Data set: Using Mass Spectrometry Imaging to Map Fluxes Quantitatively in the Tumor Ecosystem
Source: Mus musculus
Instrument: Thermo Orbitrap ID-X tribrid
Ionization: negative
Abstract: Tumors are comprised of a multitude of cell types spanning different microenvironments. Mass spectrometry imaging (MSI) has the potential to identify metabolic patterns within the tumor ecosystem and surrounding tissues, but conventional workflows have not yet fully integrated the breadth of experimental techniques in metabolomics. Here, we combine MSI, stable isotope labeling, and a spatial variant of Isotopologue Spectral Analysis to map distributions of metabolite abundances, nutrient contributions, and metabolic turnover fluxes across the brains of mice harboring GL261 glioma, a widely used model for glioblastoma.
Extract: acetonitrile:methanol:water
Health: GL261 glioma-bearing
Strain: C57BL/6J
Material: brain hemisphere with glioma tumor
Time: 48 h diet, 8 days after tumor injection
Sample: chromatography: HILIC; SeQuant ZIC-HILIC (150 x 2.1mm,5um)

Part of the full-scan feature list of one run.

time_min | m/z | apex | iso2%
7.78 | 406.015 | 5.6e3 | -
7.78 | 173.009 | 5.3e3 | -
7.78 | 138.971 | 5.1e3 | -
7.78 | 400.007 | 2.8e3 | -
7.78 | 97.041 | 2.0e3 | -
7.78 | 503.993 | 1.9e3 | -
7.78 | 105.044 | 1.6e3 | -
7.81 | 536.070 | 8.6e3 | -
7.81 | 98.025 | 5.9e3 | -
7.81 | 130.087 | 4.2e3 | -
7.81 | 85.030 | 3.9e3 | -
7.81 | 196.938 | 2.9e3 | -
7.81 | 116.072 | 2.6e3 | -
7.81 | 86.025 | 1.6e3 | -
7.84 | 402.995 | 3.1e4 | -
7.84 | 93.001 | 2.9e4 | -
7.84 | 112.052 | 2.5e4 | -
7.84 | 154.947 | 1.9e4 | -
7.84 | 174.947 | 8.4e3 | -
7.84 | 168.981 | 5.7e3 | -
7.84 | 166.957 | 5.0e3 | -
7.84 | 144.975 | 4.9e3 | -
7.84 | 252.983 | 4.8e3 | -
7.84 | 80.965 | 3.4e3 | -
7.84 | 232.925 | 3.0e3 | -
7.84 | 330.960 | 2.9e3 | -
7.84 | 122.907 | 2.8e3 | -
7.84 | 111.020 | 2.7e3 | -
7.84 | 424.977 | 2.5e3 | -
7.84 | 158.944 | 2.3e3 | -
7.84 | 263.042 | 2.0e3 | -
7.84 | 125.900 | 1.8e3 | -
7.84 | 292.964 | 1.6e3 | -
7.84 | 82.030 | 1.6e3 | -
7.84 | 622.080 | 1.6e3 | -
7.84 | 114.056 | 1.6e3 | -
7.87 | 172.958 | 2.3e4 | -
7.87 | 241.060 | 1.6e4 | -
7.87 | 265.020 | 1.3e4 | -
7.87 | 75.009 | 1.1e4 | -
7.87 | 259.018 | 8.4e3 | -
7.87 | 178.051 | 4.8e3 | -
7.87 | 90.971 | 4.3e3 | -
7.87 | 356.999 | 3.9e3 | -
7.87 | 123.902 | 3.0e3 | -
7.87 | 160.949 | 2.8e3 | -
7.87 | 259.017 | 2.3e3 | -
7.87 | 116.959 | 2.2e3 | -
7.87 | 188.939 | 2.1e3 | -
7.87 | 378.981 | 1.9e3 | -
7.91 | 275.089 | 3.3e4 | -
7.91 | 166.054 | 1.4e4 | -
7.91 | 96.977 | 9.5e3 | -
7.91 | 100.986 | 8.5e3 | -
7.91 | 98.025 | 6.1e3 | -
7.91 | 337.000 | 5.3e3 | -
7.91 | 85.029 | 4.6e3 | -
7.91 | 121.041 | 3.9e3 | -
7.91 | 74.025 | 3.9e3 | -
7.91 | 90.028 | 3.8e3 | -
7.91 | 142.999 | 3.8e3 | -
7.91 | 132.030 | 2.7e3 | -
7.91 | 165.040 | 2.1e3 | -
7.91 | 142.051 | 2.1e3 | -
7.91 | 297.070 | 2.0e3 | -
7.91 | 373.100 | 1.9e3 | -
7.94 | 88.988 | 2.5e4 | -
7.94 | 279.036 | 2.0e4 | -
7.94 | 234.924 | 8.0e3 | -
7.94 | 157.123 | 6.8e3 | -
7.94 | 252.491 | 6.6e3 | -
7.94 | 88.987 | 4.3e3 | -
7.94 | 625.948 | 4.2e3 | -
7.94 | 261.073 | 4.1e3 | -
7.94 | 187.025 | 3.9e3 | -
7.94 | 243.062 | 3.7e3 | -
7.94 | 603.965 | 3.6e3 | -
7.94 | 147.030 | 3.4e3 | -
7.94 | 162.982 | 2.7e3 | -
7.94 | 99.009 | 2.5e3 | -
7.94 | 583.965 | 2.3e3 | -
7.94 | 249.025 | 2.0e3 | -
7.94 | 414.977 | 1.9e3 | -
7.94 | 103.999 | 1.8e3 | -
7.94 | 190.034 | 1.7e3 | -
7.97 | 184.985 | 3.1e4 | -
7.97 | 91.021 | 2.8e4 | -
7.97 | 89.024 | 2.3e4 | -
7.97 | 527.971 | 1.6e4 | -
7.97 | 426.022 | 1.5e4 | -
7.97 | 527.958 | 1.3e4 | 13
7.97 | 99.926 | 1.1e4 | -
7.97 | 116.927 | 7.2e3 | -
7.97 | 195.906 | 5.4e3 | -
7.97 | 173.495 | 5.3e3 | -
7.97 | 263.475 | 5.1e3 | -
7.97 | 194.903 | 4.9e3 | -
7.97 | 281.051 | 4.7e3 | -
7.97 | 272.883 | 4.3e3 | -
7.97 | 549.953 | 3.8e3 | -
7.97 | 317.099 | 2.7e3 | -
7.97 | 171.139 | 2.3e3 | -
7.97 | 173.957 | 2.1e3 | -
7.97 | 155.947 | 2.0e3 | -
7.97 | 255.229 | 2.0e3 | -
7.97 | 114.934 | 2.0e3 | -
8.00 | 742.069 | 1.9e4 | -
8.00 | 235.954 | 1.6e4 | -
8.00 | 154.062 | 1.3e4 | -
8.00 | 262.963 | 1.3e4 | -
8.00 | 250.039 | 8.4e3 | -
8.00 | 293.176 | 8.4e3 | -
8.00 | 75.962 | 7.4e3 | -
8.00 | 102.056 | 6.7e3 | -
8.00 | 189.003 | 5.6e3 | -
8.00 | 309.507 | 5.6e3 | -
8.00 | 247.057 | 5.4e3 | -
8.00 | 179.056 | 5.0e3 | -
8.00 | 93.019 | 5.0e3 | -
8.00 | 117.929 | 5.0e3 | -
8.00 | 237.125 | 4.7e3 | -
8.00 | 349.054 | 3.4e3 | -
8.00 | 77.970 | 3.1e3 | -
8.00 | 122.967 | 2.8e3 | -
8.00 | 295.031 | 2.8e3 | -
8.00 | 80.975 | 2.3e3 | -
8.00 | 253.217 | 2.0e3 | -
8.00 | 764.051 | 1.9e3 | -
8.00 | 91.030 | 1.8e3 | -
8.00 | 171.103 | 1.8e3 | -
8.00 | 194.947 | 1.7e3 | -
8.00 | 239.140 | 1.7e3 | -
8.00 | 234.933 | 1.6e3 | -
8.00 | 117.056 | 1.5e3 | -
8.03 | 93.001 | 3.1e4 | -
8.03 | 128.035 | 1.7e4 | -
8.03 | 190.036 | 1.6e4 | -
8.03 | 236.024 | 1.6e4 | -
8.03 | 95.980 | 1.6e4 | -
8.03 | 173.009 | 1.3e4 | -
8.03 | 146.046 | 1.1e4 | -
8.03 | 104.043 | 9.3e3 | -
8.03 | 151.038 | 6.9e3 | -
8.03 | 79.957 | 5.9e3 | -
8.03 | 196.939 | 4.6e3 | -
8.03 | 270.813 | 4.6e3 | -
8.03 | 281.249 | 4.1e3 | -
8.03 | 251.041 | 3.9e3 | -
8.03 | 244.953 | 3.1e3 | -
8.03 | 304.079 | 3.1e3 | -
8.03 | 340.940 | 2.8e3 | -
8.03 | 229.047 | 2.7e3 | -
8.03 | 113.036 | 2.5e3 | -
8.03 | 203.104 | 2.5e3 | -
8.03 | 235.046 | 2.5e3 | -
8.03 | 124.040 | 2.4e3 | -
8.03 | 135.045 | 2.3e3 | -
8.03 | 177.004 | 1.9e3 | -
8.03 | 149.047 | 1.8e3 | -
8.03 | 94.001 | 1.8e3 | -
8.03 | 198.954 | 1.7e3 | -
8.07 | 226.942 | 1.1e4 | -
8.07 | 401.061 | 9.7e3 | -
8.07 | 96.959 | 9.4e3 | -
8.07 | 281.005 | 5.0e3 | -
8.07 | 563.111 | 4.3e3 | -
8.07 | 347.047 | 3.7e3 | -
8.07 | 403.009 | 3.7e3 | -
8.07 | 303.072 | 3.0e3 | -
8.10 | 325.065 | 1.4e4 | -
8.10 | 129.019 | 8.8e3 | -
8.10 | 87.003 | 3.0e3 | -
8.10 | 284.911 | 2.4e3 | -
8.10 | 445.016 | 2.3e3 | -
8.10 | 123.902 | 2.1e3 | -
8.10 | 87.045 | 1.8e3 | -
8.10 | 200.056 | 1.7e3 | -
8.13 | 489.077 | 3.2e4 | -
8.13 | 274.981 | 2.8e4 | -
8.13 | 92.022 | 7.6e3 | -
8.13 | 85.030 | 6.4e3 | -
8.13 | 402.011 | 5.0e3 | -
8.13 | 370.978 | 5.0e3 | -
8.13 | 185.989 | 4.2e3 | -
8.13 | 92.025 | 4.0e3 | -
8.13 | 96.009 | 4.0e3 | -
8.13 | 130.033 | 3.7e3 | -
8.13 | 111.009 | 2.9e3 | -
8.13 | 105.019 | 2.5e3 | -
8.13 | 219.051 | 2.4e3 | -
8.13 | 116.035 | 1.9e3 | -
8.13 | 296.963 | 1.8e3 | -
8.13 | 171.910 | 1.7e3 | -
8.16 | 262.953 | 2.0e4 | -
8.16 | 303.076 | 1.0e4 | -
8.16 | 206.968 | 8.2e3 | -
8.16 | 393.079 | 6.8e3 | -
8.16 | 200.965 | 5.3e3 | -
8.16 | 184.983 | 4.0e3 | -
8.16 | 210.972 | 4.0e3 | -
8.16 | 288.950 | 3.8e3 | -
8.16 | 186.965 | 3.5e3 | -
8.16 | 174.012 | 2.8e3 | -
8.16 | 263.953 | 2.1e3 | -
8.16 | 100.040 | 1.6e3 | -
8.16 | 186.990 | 1.6e3 | -
8.19 | 305.069 | 1.9e4 | -
8.19 | 612.147 | 1.5e4 | -
8.19 | 205.035 | 1.2e4 | -
8.19 | 118.942 | 8.6e3 | -
8.19 | 289.068 | 7.4e3 | -
8.19 | 667.063 | 7.4e3 | 51
8.19 | 588.076 | 7.2e3 | -
8.19 | 633.127 | 7.2e3 | -
8.19 | 265.057 | 6.5e3 | -
8.19 | 249.062 | 5.1e3 | -
8.19 | 277.057 | 3.7e3 | -
8.19 | 99.020 | 3.4e3 | -
8.19 | 275.089 | 3.1e3 | -
8.19 | 479.047 | 2.8e3 | -
8.19 | 380.015 | 2.8e3 | -
8.19 | 67.906 | 2.7e3 | -
8.19 | 247.046 | 2.0e3 | -
8.19 | 67.905 | 2.0e3 | -
8.19 | 165.040 | 1.6e3 | -
8.23 | 270.926 | 8.9e3 | -
8.23 | 98.025 | 6.5e3 | -
8.23 | 99.926 | 6.1e3 | -
8.23 | 261.073 | 5.5e3 | -
8.23 | 252.934 | 4.4e3 | -
8.23 | 271.057 | 3.6e3 | -
8.23 | 195.906 | 3.5e3 | -
8.23 | 787.112 | 2.8e3 | -
8.23 | 272.883 | 2.6e3 | -
8.23 | 333.028 | 2.6e3 | -
8.23 | 113.036 | 2.2e3 | -
8.23 | 95.952 | 1.6e3 | -
8.26 | 174.938 | 8.3e3 | -
8.26 | 98.964 | 6.5e3 | -
8.26 | 94.990 | 5.9e3 | -
8.26 | 294.906 | 5.7e3 | -
8.26 | 252.915 | 5.1e3 | -
8.26 | 387.035 | 4.9e3 | -
8.26 | 194.937 | 4.8e3 | -
8.29 | 97.959 | 7.2e3 | -
8.29 | 265.020 | 5.6e3 | -
8.29 | 314.881 | 5.2e3 | -
8.29 | 272.919 | 4.9e3 | -
8.29 | 393.036 | 3.4e3 | -
8.29 | 87.003 | 2.3e3 | -
8.29 | 81.953 | 2.0e3 | -
8.32 | 98.955 | 7.2e3 | -
8.32 | 79.957 | 5.5e3 | -
8.32 | 86.974 | 5.4e3 | -
8.32 | 448.888 | 5.0e3 | -
8.32 | 187.025 | 3.6e3 | -
8.32 | 350.908 | 3.2e3 | -
8.36 | 166.975 | 1.6e4 | -
8.36 | 156.942 | 4.7e3 | -
8.36 | 274.920 | 3.4e3 | -
8.36 | 353.005 | 2.1e3 | -
8.36 | 96.009 | 1.9e3 | -
8.39 | 94.990 | 2.2e4 | -
8.39 | 75.962 | 3.2e3 | -
8.39 | 215.937 | 2.5e3 | -
8.39 | 106.965 | 2.3e3 | -
8.39 | 158.925 | 2.2e3 | -
8.39 | 148.965 | 2.2e3 | -
8.39 | 538.856 | 1.8e3 | -
8.42 | 196.938 | 2.9e4 | -
8.42 | 174.952 | 2.9e4 | -
8.42 | 342.939 | 2.8e4 | -
8.42 | 138.935 | 9.6e3 | -
8.42 | 550.832 | 7.2e3 | -
8.42 | 203.020 | 5.6e3 | -
8.42 | 360.950 | 5.4e3 | -
8.42 | 80.963 | 3.4e3 | -
8.42 | 75.009 | 2.7e3 | -
8.42 | 115.004 | 2.6e3 | -
8.42 | 572.808 | 2.5e3 | -
8.42 | 74.991 | 2.4e3 | -
8.42 | 371.537 | 2.0e3 | -
8.42 | 518.905 | 2.0e3 | -
8.42 | 626.843 | 1.8e3 | -
8.42 | 288.987 | 1.8e3 | -
8.42 | 156.939 | 1.7e3 | -
8.45 | 214.937 | 1.7e4 | 13
8.45 | 550.828 | 5.0e3 | -
8.45 | 726.789 | 3.8e3 | -
8.45 | 549.850 | 3.2e3 | -
8.45 | 200.953 | 2.9e3 | -
8.45 | 279.036 | 2.3e3 | -
8.45 | 234.920 | 1.6e3 | -
8.48 | 157.949 | 8.3e3 | -
8.48 | 205.035 | 6.4e3 | -
8.48 | 726.796 | 5.7e3 | -
8.48 | 75.962 | 4.2e3 | -
8.48 | 724.823 | 2.4e3 | -
8.48 | 359.003 | 2.4e3 | -
8.48 | 450.981 | 2.3e3 | -
8.48 | 295.031 | 2.1e3 | -
8.48 | 144.975 | 1.9e3 | -
8.48 | 638.815 | 1.7e3 | -
8.52 | 191.015 | 1.5e4 | -
8.52 | 275.018 | 5.7e3 | -
8.52 | 102.056 | 5.1e3 | -
8.52 | 87.003 | 2.7e3 | -
8.52 | 77.970 | 2.4e3 | -
8.52 | 179.056 | 2.4e3 | -
8.52 | 637.833 | 1.6e3 | -
8.55 | 192.020 | 7.0e3 | -
8.55 | 604.067 | 5.9e3 | -
8.55 | 129.019 | 5.0e3 | -
8.55 | 482.961 | 3.6e3 | -
8.55 | 174.949 | 3.0e3 | -
8.55 | 220.505 | 2.6e3 | -
8.55 | 191.011 | 2.5e3 | -
8.55 | 538.861 | 2.4e3 | -
8.55 | 374.879 | 2.2e3 | -
8.55 | 403.832 | 2.0e3 | -
8.55 | 362.051 | 1.8e3 | -
8.55 | 528.890 | 1.8e3 | -
8.55 | 306.077 | 1.7e3 | -
8.58 | 617.983 | 9.1e3 | -
8.58 | 604.073 | 8.4e3 | -
8.58 | 173.495 | 5.7e3 | -
8.58 | 366.984 | 5.6e3 | -
8.58 | 147.030 | 3.6e3 | -
8.58 | 702.844 | 2.7e3 | -
8.58 | 196.926 | 1.7e3 | -
8.58 | 626.834 | 1.7e3 | -
8.58 | 311.062 | 1.7e3 | -
8.61 | 111.008 | 7.4e3 | -
8.61 | 83.025 | 5.0e3 | -
8.61 | 156.941 | 4.1e3 | -
8.61 | 374.867 | 3.8e3 | -
8.61 | 207.011 | 3.2e3 | -
8.61 | 92.025 | 3.0e3 | -
8.61 | 121.041 | 2.8e3 | -
8.61 | 308.978 | 1.9e3 | -
8.61 | 263.041 | 1.8e3 | -
8.61 | 189.040 | 1.8e3 | -
8.64 | 175.025 | 8.3e3 | -
8.64 | 91.021 | 2.9e3 | -
8.64 | 172.958 | 2.9e3 | -
8.64 | 414.859 | 1.9e3 | -
8.64 | 111.020 | 1.7e3 | -
8.68 | 116.928 | 3.0e4 | -
8.68 | 194.906 | 8.2e3 | -
8.68 | 99.926 | 5.8e3 | -
8.68 | 117.019 | 3.9e3 | -
8.68 | 233.030 | 3.6e3 | -
8.68 | 117.929 | 3.2e3 | -
8.68 | 549.852 | 2.4e3 | -
8.71 | 116.927 | 4.1e3 | -
8.71 | 702.852 | 3.8e3 | -
8.71 | 116.983 | 2.5e3 | -
8.71 | 760.906 | 1.8e3 | -
8.71 | 528.890 | 1.6e3 | -
8.74 | 133.014 | 2.0e4 | -
8.74 | 726.798 | 5.2e3 | -
8.74 | 116.072 | 2.2e3 | -
8.77 | 205.035 | 2.1e4 | -
8.77 | 168.989 | 6.6e3 | -
8.77 | 235.046 | 3.3e3 | -
8.77 | 115.040 | 2.5e3 | -
8.77 | 187.025 | 2.3e3 | -
8.80 | 117.019 | 2.7e4 | -
8.80 | 161.009 | 2.3e4 | -
8.80 | 177.001 | 1.0e4 | -
8.80 | 690.920 | 7.2e3 | -
8.80 | 158.950 | 7.0e3 | -
8.80 | 275.882 | 4.7e3 | -
8.80 | 118.918 | 3.6e3 | -
8.80 | 515.954 | 3.5e3 | -
8.80 | 259.023 | 2.9e3 | -
8.80 | 175.025 | 2.7e3 | -
8.80 | 99.020 | 2.6e3 | -
8.80 | 272.888 | 2.2e3 | -
8.80 | 244.872 | 2.1e3 | -
8.80 | 556.908 | 1.9e3 | -
8.80 | 438.914 | 1.9e3 | -
8.80 | 158.893 | 1.7e3 | -
8.84 | 173.496 | 4.6e3 | -
8.84 | 162.893 | 4.5e3 | -
8.84 | 536.937 | 4.3e3 | -
8.84 | 352.925 | 4.0e3 | -
8.84 | 360.970 | 3.9e3 | -
8.84 | 159.894 | 3.2e3 | -
8.84 | 121.029 | 3.1e3 | -
8.84 | 712.902 | 2.9e3 | -
8.84 | 135.045 | 2.4e3 | -
8.84 | 525.019 | 2.3e3 | -
8.84 | 160.893 | 2.3e3 | -
8.84 | 398.956 | 2.1e3 | -
8.84 | 158.925 | 2.1e3 | -
8.84 | 87.003 | 2.1e3 | -
8.84 | 131.035 | 2.1e3 | -
8.84 | 538.900 | 1.7e3 | -
8.84 | 84.747 | 1.7e3 | -
